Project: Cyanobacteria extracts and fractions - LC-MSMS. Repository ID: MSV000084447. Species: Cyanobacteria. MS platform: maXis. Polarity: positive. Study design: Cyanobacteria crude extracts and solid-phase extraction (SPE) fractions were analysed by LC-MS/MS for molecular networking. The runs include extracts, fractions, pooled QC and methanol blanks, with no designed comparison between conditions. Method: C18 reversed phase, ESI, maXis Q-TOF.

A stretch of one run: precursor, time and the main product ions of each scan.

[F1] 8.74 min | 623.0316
big peaks (50-100%): 623.0318 540.0032 | mid-size peaks (10-50%): 477.9846 558.0151 475.9891 455.9832 393.9629 415.9663 541.0073 413.9695 331.9437 | small peaks (0-10%): 351.9508 289.9295 457.9796 353.9464 333.9405 373.9568 478.9841 125.9640

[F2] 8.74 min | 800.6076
big peaks (50-100%): 800.6069 | mid-size peaks (10-50%): 104.0758 | small peaks (0-10%): 132.0754 178.0845 284.7985 352.7955 344.7643 342.7639 252.8596 544.3556 226.9313 90.9452 190.8838 798.5299 184.0515 154.0956 797.5114 472.3483 394.7783 545.3671 140.0398 757.6207

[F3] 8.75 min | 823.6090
big peaks (50-100%): 220.0632 | mid-size peaks (10-50%): 823.6082 763.5159 764.5237 274.2380 627.4269 805.6058 238.0751 | small peaks (0-10%): 257.2098 806.5997 284.7972 221.0671 176.0696 202.0503 446.7067 507.2724 765.5218 184.8696 550.4930 494.2977 656.4424 352.7958

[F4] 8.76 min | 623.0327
big peaks (50-100%): 623.0320 540.0052 | mid-size peaks (10-50%): 477.9844 558.0137 393.9624 475.9889 455.9817 413.9699 415.9662 331.9439 541.0052 | small peaks (0-10%): 351.9489 289.9312 457.9766 291.9271 290.9139 329.9460 478.9818 333.9403 125.9634 245.9212 395.9591

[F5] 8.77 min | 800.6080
big peaks (50-100%): 800.6081 | mid-size peaks (10-50%): 104.0764 | small peaks (0-10%): 132.0744 178.0825 226.9354 797.5246 105.0802 158.9372 346.7784 343.7573 444.7063 184.8679 399.3281 342.7603 355.0546 798.5219 184.0497 546.6368 544.3707 413.2879 82.9118

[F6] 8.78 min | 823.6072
big peaks (50-100%): 220.0630 | mid-size peaks (10-50%): 823.6087 763.5156 805.5961 764.5214 627.4249 806.6021 257.2102 284.8008 238.0750 | small peaks (0-10%): 494.3106 202.0516 765.5189 390.3311 628.4357 274.2369 221.0645 184.8748 176.0687 446.7101 344.7595 341.2548

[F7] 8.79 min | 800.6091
big peaks (50-100%): 800.6068 | mid-size peaks (10-50%): 104.0757 132.0741 | small peaks (0-10%): 284.8005 178.0832 226.9318 472.3633 105.0798 544.3675 158.9391 355.0581 541.1158 216.9031 352.7942 490.3825 563.3686 424.7163 72.9914 300.0543 542.1208 342.7697 197.0660

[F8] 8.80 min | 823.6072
big peaks (50-100%): 220.0628 823.6060 | mid-size peaks (10-50%): 763.5187 805.5999 238.0742 764.5166 176.0687 221.0685 | small peaks (0-10%): 765.5145 284.8015 806.6084 627.4161 390.3286 226.9371 628.4327 550.4976 435.2672 202.0515 81.0363 766.5260 109.0708 257.2073

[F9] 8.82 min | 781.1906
big peaks (50-100%): 781.1909 | small peaks (0-10%): 357.0585 355.0593 356.0606 299.0496 223.0461 301.0462 373.0889 300.0490 371.0910 431.0812 361.0169 372.0938 358.0578 359.0194 360.0195 225.0408 284.9958 167.0314 281.0376 285.9984 430.0820

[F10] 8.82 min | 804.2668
big peaks (50-100%): 800.6080 801.6104 541.1191 | mid-size peaks (10-50%): 467.0967 802.6144 359.0482 542.1182 104.0753 543.1136 468.0992 285.0251 469.0931 132.0743 355.0624 360.0466 | small peaks (0-10%): 544.1204 361.0444 299.0470 371.0907 615.1371 136.9739 430.0865

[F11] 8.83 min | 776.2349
big peaks (50-100%): 355.0599 | mid-size peaks (10-50%): 299.0489 371.0920 359.0194 356.0616 223.0450 429.0822 357.0584 284.9959 281.0368 360.0203 341.0071 372.0925 300.0502 | small peaks (0-10%): 225.0251 430.0833 297.0695 445.1123 361.0177 373.0842 167.0310 266.9844

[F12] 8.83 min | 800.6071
big peaks (50-100%): 800.6072 | mid-size peaks (10-50%): 541.1186 467.0971 359.0457 104.0755 542.1176 | small peaks (0-10%): 468.1013 299.0500 355.0604 543.1179 132.0754 469.0967 285.0228 360.0497 371.0922 429.0848 798.1701 615.1418 239.0775 356.0593 341.0069 300.0480

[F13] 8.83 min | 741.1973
big peaks (50-100%): 299.0487 359.0193 | mid-size peaks (10-50%): 281.0379 415.0293 300.0501 239.0781 149.0194 167.0319 355.0598 225.0252 360.0197 341.0071 344.9663 147.0399 221.0666 301.0472 429.0830 416.0302 284.9952 | small peaks (0-10%): 361.0163 282.0379 417.0266

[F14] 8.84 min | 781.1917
big peaks (50-100%): 781.1913 | small peaks (0-10%): 355.0608 357.0587 356.0607 299.0492 223.0451 284.9965 361.0167 359.0187 300.0504 301.0473 373.0907 358.0591 431.0811 360.0208 372.0924 371.0921 430.0809 281.0366 285.9957 225.0400 286.9931

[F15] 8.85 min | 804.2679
big peaks (50-100%): 541.1185 467.0965 359.0477 | mid-size peaks (10-50%): 801.6089 800.6078 542.1203 543.1160 468.0966 355.0596 469.0970 285.0240 360.0464 802.6116 361.0452 104.0757 299.0479 544.1166 | small peaks (0-10%): 371.0913 356.0625 429.0822 615.1405 132.0755

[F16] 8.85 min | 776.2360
big peaks (50-100%): 355.0603 | mid-size peaks (10-50%): 299.0492 356.0609 359.0193 371.0919 223.0453 429.0824 357.0585 284.9961 281.0372 341.0072 372.0929 300.0492 360.0195 445.1142 430.0823 297.0697 225.0256 | small peaks (0-10%): 373.0856 167.0322 266.9841 149.0196

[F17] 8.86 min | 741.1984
big peaks (50-100%): 299.0488 359.0189 | mid-size peaks (10-50%): 281.0373 149.0193 415.0298 300.0500 239.0777 167.0320 225.0249 341.0078 355.0600 360.0194 344.9664 147.0398 221.0661 301.0466 429.0817 416.0305 361.0179 | small peaks (0-10%): 284.9964 282.0385 356.0607

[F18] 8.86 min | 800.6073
big peaks (50-100%): 541.1176 800.6065 467.0976 359.0464 | mid-size peaks (10-50%): 542.1190 468.0975 355.0603 543.1164 285.0255 299.0483 360.0463 104.0759 469.0967 | small peaks (0-10%): 429.0818 798.1672 281.0362 371.0917 132.0744 797.1674 341.0085 615.1381 361.0486

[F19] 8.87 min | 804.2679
big peaks (50-100%): 541.1191 467.0976 359.0473 800.6069 801.6113 | mid-size peaks (10-50%): 542.1191 543.1177 468.0979 802.6146 355.0594 469.0973 104.0756 360.0471 285.0242 299.0495 361.0463 544.1152 | small peaks (0-10%): 371.0945 429.0835 132.0741 356.0602 615.1407

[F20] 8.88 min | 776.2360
big peaks (50-100%): 355.0604 | mid-size peaks (10-50%): 299.0492 359.0191 356.0611 223.0454 371.0924 284.9966 429.0832 357.0584 281.0377 341.0075 360.0192 225.0248 300.0494 430.0832 | small peaks (0-10%): 372.0927 266.9853 297.0699 149.0198 445.1145 361.0164 373.0848

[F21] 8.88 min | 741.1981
big peaks (50-100%): 299.0488 | mid-size peaks (10-50%): 359.0188 281.0375 149.0193 300.0487 167.0319 415.0289 239.0776 225.0245 341.0079 301.0471 360.0180 355.0595 344.9656 147.0395 221.0647 416.0294 284.9953 | small peaks (0-10%): 282.0380 429.0815 361.0146 73.0107

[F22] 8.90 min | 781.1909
big peaks (50-100%): 781.1912 | small peaks (0-10%): 357.0576 355.0603 356.0606 559.4323 223.0460 299.0489 361.0166 359.0173 301.0459 358.0610 284.9954 285.9962 372.0912 373.0857 431.0798 360.0171 371.0921 300.0490 281.0386 286.9943 430.0840

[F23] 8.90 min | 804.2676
big peaks (50-100%): 801.6113 800.6089 | mid-size peaks (10-50%): 802.6159 104.0760 541.1207 467.1000 132.0740 | small peaks (0-10%): 581.2364 359.0458 355.0580 543.1166 542.1201 468.0936 469.0957 634.4090 178.0872

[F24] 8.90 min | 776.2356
big peaks (50-100%): 355.0602 | mid-size peaks (10-50%): 359.0179 356.0612 299.0495 371.0916 429.0816 223.0447 284.9961 357.0583 372.0977 300.0494 225.0264 281.0347 341.0049 445.1127 | small peaks (0-10%): 199.1602 297.0690 430.0813 360.0194 361.0161 266.9848 149.0190

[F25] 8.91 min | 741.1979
big peaks (50-100%): 299.0495 359.0206 | mid-size peaks (10-50%): 149.0190 415.0321 281.0352 300.0472 225.0253 239.0787 167.0318 344.9673 341.0089 360.0200 355.0593 221.0659 416.0252 429.0800 361.0166 284.9974 301.0470 417.0280 147.0396 282.0391

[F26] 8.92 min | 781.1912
big peaks (50-100%): 781.1906 | mid-size peaks (10-50%): 559.4307 | small peaks (0-10%): 355.0614 357.0588 356.0609 553.3896 223.0448 373.0898 299.0506 372.0924 284.9979 361.0161 301.0441 431.0824 358.0607 300.0540 360.0230 323.2091 313.1698 225.0350 359.0180 284.8008

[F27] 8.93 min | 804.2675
big peaks (50-100%): 800.6074 801.6110 | mid-size peaks (10-50%): 802.6132 104.0759 541.1234 | small peaks (0-10%): 132.0745 467.0998 553.3875 542.1176 581.2358 553.2106 468.0967 299.0524 359.0435

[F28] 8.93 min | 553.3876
big peaks (50-100%): 313.1686 | mid-size peaks (10-50%): 553.3867 314.1720 | small peaks (0-10%): 263.1823 550.6312 315.1666

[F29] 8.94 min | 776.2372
big peaks (50-100%): 355.0592 553.3868 | mid-size peaks (10-50%): 359.0193 299.0478 371.0913 223.0449 429.0801 313.1688 356.0610 357.0573 284.9962 281.0339 360.0182 341.0098 300.0507 554.3914 297.0678 225.0236 224.0443 149.0190 167.0328 361.0188

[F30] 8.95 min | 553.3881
big peaks (50-100%): 313.1685 | mid-size peaks (10-50%): 553.3876 314.1716 | small peaks (0-10%): 263.1832 315.1663

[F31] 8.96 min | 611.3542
big peaks (50-100%): 313.1695 553.3852 | mid-size peaks (10-50%): 554.3923 314.1739 | small peaks (0-10%): 499.2331 555.3842 315.1717 80.9118 263.1828 310.3013

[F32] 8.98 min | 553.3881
big peaks (50-100%): 313.1687 | mid-size peaks (10-50%): 553.3875 314.1715 | small peaks (0-10%): 263.1829 315.1672

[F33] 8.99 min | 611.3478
big peaks (50-100%): 313.1712 553.3867 | mid-size peaks (10-50%): 554.3932 514.4617 284.7957 499.2401 314.1772 | small peaks (0-10%): 184.8679 263.1840 200.9311 216.9053 609.3403 355.0580 107.9350 354.2041 342.7641 515.4418 242.8376 300.0500 315.1644

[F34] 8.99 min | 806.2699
big peaks (50-100%): 581.2332 553.2033 802.6190 | mid-size peaks (10-50%): 582.2349 803.6210 553.3925 313.1686 206.0489 635.4135 554.2188 634.4124 270.9740 554.4005 342.7605 95.0507 104.0749 226.9312 583.2344 | small peaks (0-10%): 555.1977 223.0426 314.1692 190.8817

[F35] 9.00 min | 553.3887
big peaks (50-100%): 313.1694 | mid-size peaks (10-50%): 553.3888 314.1707 550.6241 | small peaks (0-10%): 551.6286 184.8668 263.1846 315.1685 263.2235 216.9027

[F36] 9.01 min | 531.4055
big peaks (50-100%): 104.9693 | mid-size peaks (10-50%): 345.2012 184.8672 158.9370 85.0661 | small peaks (0-10%): 90.9428 72.9915 122.9821 273.1761 106.9673 365.1601 318.7733 237.0617 71.0494 105.9694 346.2100 529.3733 225.0242 111.0875 190.8782 216.9043 275.1775

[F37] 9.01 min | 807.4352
big peaks (50-100%): 807.4333 | mid-size peaks (10-50%): 581.2366 553.2014 | small peaks (0-10%): 582.2388 554.2086 270.9696 803.6176 583.2415 206.0456 329.0202 553.3889 271.1522 555.2058 299.1780 804.6234 791.5814 179.1628 257.2131 274.2370 216.9025 587.5287

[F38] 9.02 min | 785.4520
big peaks (50-100%): 559.4329 | mid-size peaks (10-50%): 560.4352 785.4506 782.1885 783.1934 | small peaks (0-10%): 561.4404 549.2350 351.2393 323.2101 577.2667 324.2126

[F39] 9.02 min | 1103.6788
big peaks (50-100%): 1103.6781 | small peaks (0-10%): 807.4321 808.4410 579.5320 314.2644 847.4391 158.9408 821.4149 865.4014 554.3830

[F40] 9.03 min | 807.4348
big peaks (50-100%): 807.4344 | mid-size peaks (10-50%): 581.2364 553.2026 | small peaks (0-10%): 582.2437 554.2050 555.2055 329.0158 270.9692 583.2350 803.6190 569.3978 299.1828 804.6246 80.9127 342.7605 480.2921 791.5809 542.1331 271.1475 257.2115 352.7859 206.0503

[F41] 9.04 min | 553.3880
big peaks (50-100%): 313.1685 | mid-size peaks (10-50%): 553.3868 550.6298 314.1721 | small peaks (0-10%): 551.6341 315.1671 263.1805 312.1626 184.8696

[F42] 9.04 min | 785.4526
big peaks (50-100%): 559.4319 | mid-size peaks (10-50%): 560.4360 785.4542 782.1925 783.1972 | small peaks (0-10%): 323.2079 351.2421 561.4344 549.2320 577.2634

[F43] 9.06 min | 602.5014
big peaks (50-100%): 602.5026 | mid-size peaks (10-50%): 104.0758 320.2451 | small peaks (0-10%): 132.0746 321.2502 105.0794 133.0788

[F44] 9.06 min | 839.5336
big peaks (50-100%): 839.5331 | mid-size peaks (10-50%): 511.2866 | small peaks (0-10%): 583.2866 663.4960 512.2828 584.2929 664.4945 483.2957 569.3843 602.5109 407.2586 781.1904 314.2644 570.3906 585.2969 539.2916 603.5135 313.2656 571.3851 553.3833 158.9401 199.0000

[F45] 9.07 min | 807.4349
big peaks (50-100%): 807.4348 | mid-size peaks (10-50%): 581.2351 553.2097 | small peaks (0-10%): 569.3865 554.2112 570.3906 602.5206 582.2338 555.2020 284.8016 270.9674 583.2305 568.5037 271.1519 184.8669 299.1815 329.0126 553.3851 603.5095 804.6242 104.0753 294.2638

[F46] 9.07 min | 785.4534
big peaks (50-100%): 559.4319 | mid-size peaks (10-50%): 560.4366 783.1898 785.4549 323.2115 782.1932 | small peaks (0-10%): 561.4368 284.7995 351.2454 549.2335 601.4390 577.2612 333.2258 369.0807

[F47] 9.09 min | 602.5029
big peaks (50-100%): 602.5016 | mid-size peaks (10-50%): 104.0757 320.2439 | small peaks (0-10%): 132.0740 321.2479 105.0795 284.7998

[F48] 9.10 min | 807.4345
big peaks (50-100%): 807.4310 | mid-size peaks (10-50%): 553.2059 581.2393 | small peaks (0-10%): 582.2478 803.6155 554.2029 216.9037 184.8678 270.9799 410.7537 576.4895 206.0482 257.2080 553.3880 437.1995 158.9390 311.1106 429.0154 805.6270 284.8033

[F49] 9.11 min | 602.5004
big peaks (50-100%): 602.5003 | mid-size peaks (10-50%): 104.0755 132.0745 | small peaks (0-10%): 320.2442 105.0781 321.2499

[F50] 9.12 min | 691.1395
big peaks (50-100%): 691.1397 | small peaks (0-10%): 357.0562 355.0595 299.0509 223.0453 301.0480 356.0617 565.4021 225.0407 300.0486 281.0392 283.0347 566.4050 358.0575 224.0464 286.9955 190.8775 297.0660 373.0886 284.9975 521.3747 553.3840

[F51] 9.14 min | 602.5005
big peaks (50-100%): 602.5013 | mid-size peaks (10-50%): 104.0757 | small peaks (0-10%): 320.2446 132.0746 105.0784 321.2484

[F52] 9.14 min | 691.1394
big peaks (50-100%): 691.1387 | small peaks (0-10%): 565.4008 357.0570 299.0483 223.0460 190.8814 355.0633 356.0593 171.1264 225.0431 566.4052 301.0476 283.0349 284.8020 286.9921 281.0359 313.1720 268.9616 300.0521 431.0861 149.0200 689.4909

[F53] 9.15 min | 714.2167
big peaks (50-100%): 355.0607 237.0627 359.0190 | mid-size peaks (10-50%): 299.0481 371.0919 429.0816 356.0614 341.0048 284.9958 223.0452 281.0379 357.0591 360.0215 225.0250 430.0825 238.0635 | small peaks (0-10%): 300.0519 372.0950 285.9992 266.9832 361.0179 445.1162

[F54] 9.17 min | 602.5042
big peaks (50-100%): 602.5026 | mid-size peaks (10-50%): 104.0757 320.2442 | small peaks (0-10%): 132.0744 321.2469 105.0787 133.0786 72.9930

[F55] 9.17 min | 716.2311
big peaks (50-100%): 355.0603 237.0622 359.0191 | mid-size peaks (10-50%): 429.0830 356.0606 299.0494 284.9964 371.0912 223.0453 360.0195 238.0630 357.0584 341.0071 430.0824 300.0487 281.0369 225.0242 239.0680 | small peaks (0-10%): 167.0317 266.9849 372.0934 373.0899

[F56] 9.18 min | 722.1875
big peaks (50-100%): 722.1876 | small peaks (0-10%): 237.0621 357.0587 358.0583 239.0607 238.0651 355.0591 356.0598 359.0192 301.0451 432.0809 361.0150 343.0049 223.0444 372.0911 285.9983 225.0443 359.0520 362.0175 284.9962 299.0483 373.0873

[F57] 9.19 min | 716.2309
big peaks (50-100%): 355.0609 237.0624 359.0188 | mid-size peaks (10-50%): 299.0491 356.0625 284.9952 429.0832 238.0620 371.0943 223.0454 341.0077 225.0268 360.0200 357.0577 281.0371 300.0499 430.0824 301.0472 372.0944 285.9978 266.9853 | small peaks (0-10%): 149.0211

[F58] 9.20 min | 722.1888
big peaks (50-100%): 722.1914 | small peaks (0-10%): 238.0601 284.8029 356.0658 355.0509 685.4584 158.9405 360.0133 374.1063 239.0624 237.0692 342.7694 720.5314 119.0577 280.8792 343.0098 358.0550 551.3195 198.9741 293.1205 313.1650 341.0006

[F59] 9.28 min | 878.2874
big peaks (50-100%): 541.1191 542.1195 | mid-size peaks (10-50%): 467.0962 543.1174 433.0695 359.0467 355.0591 468.0976 360.0479 434.0708 469.1003 356.0602 615.1374 | small peaks (0-10%): 544.1164 435.0674 371.0911 285.0233 361.0465 357.0567 429.0822 617.1388 809.4510

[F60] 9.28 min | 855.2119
big peaks (50-100%): 855.2114 | mid-size peaks (10-50%): 355.0604 357.0584 356.0615 | small peaks (0-10%): 299.0502 371.0937 359.0184 373.0901 223.0453 360.0191 372.0947 431.0808 358.0589 300.0493 430.0826 429.0819 284.9968 361.0176 301.0463 281.0373 225.0414 447.1122
